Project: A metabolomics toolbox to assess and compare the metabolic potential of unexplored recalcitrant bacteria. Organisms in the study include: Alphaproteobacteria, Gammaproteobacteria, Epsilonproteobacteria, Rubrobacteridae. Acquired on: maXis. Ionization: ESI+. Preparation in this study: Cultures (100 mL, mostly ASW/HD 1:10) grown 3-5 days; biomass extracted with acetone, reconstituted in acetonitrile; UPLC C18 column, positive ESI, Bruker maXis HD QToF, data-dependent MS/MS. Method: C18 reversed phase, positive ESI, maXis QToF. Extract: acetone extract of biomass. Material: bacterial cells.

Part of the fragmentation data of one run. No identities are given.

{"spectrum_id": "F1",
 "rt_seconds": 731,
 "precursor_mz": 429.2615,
 "masses": [429.2615],
 "heights": [100]}

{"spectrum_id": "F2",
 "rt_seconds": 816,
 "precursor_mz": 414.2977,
 "masses": [414.2982, 412.2829, 356.2964, 267.1310, 339.2691],
 "heights": [100, 14, 5, 2, 2]}

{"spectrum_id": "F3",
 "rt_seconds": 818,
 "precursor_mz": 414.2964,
 "masses": [414.2973, 412.2822, 356.2952, 267.1320],
 "heights": [100, 57, 4, 3]}

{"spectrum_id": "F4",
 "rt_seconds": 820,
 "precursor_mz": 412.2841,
 "masses": [412.2835, 266.1299, 167.0610, 267.1323, 294.1243],
 "heights": [100, 10, 8, 3, 2]}

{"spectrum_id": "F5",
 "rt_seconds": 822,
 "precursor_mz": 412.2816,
 "masses": [412.2836, 266.1299, 167.0614],
 "heights": [100, 5, 4]}

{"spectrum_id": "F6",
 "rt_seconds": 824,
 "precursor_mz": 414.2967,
 "masses": [414.2976, 412.2821],
 "heights": [100, 17]}

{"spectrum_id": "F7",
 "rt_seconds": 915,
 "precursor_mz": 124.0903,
 "masses": [124.0899, 122.0990, 84.9621, 83.0625, 80.0516],
 "heights": [100, 16, 5, 5, 5]}

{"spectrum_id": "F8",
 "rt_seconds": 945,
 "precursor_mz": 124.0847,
 "masses": [124.0878, 122.0981, 83.0604, 84.9600],
 "heights": [100, 11, 6, 5]}

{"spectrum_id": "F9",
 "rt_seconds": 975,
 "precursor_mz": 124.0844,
 "masses": [124.0868, 122.0965, 83.0605, 84.9589],
 "heights": [100, 12, 7, 4]}

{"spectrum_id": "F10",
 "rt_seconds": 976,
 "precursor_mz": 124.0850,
 "masses": [124.0868, 122.0961, 83.0598, 84.9592],
 "heights": [100, 12, 5, 4]}

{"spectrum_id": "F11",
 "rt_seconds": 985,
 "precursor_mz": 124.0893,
 "masses": [124.0870, 122.0968, 83.0605],
 "heights": [100, 12, 5]}

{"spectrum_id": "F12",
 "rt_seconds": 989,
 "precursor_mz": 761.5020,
 "masses": [761.5007, 133.0867],
 "heights": [100, 5]}
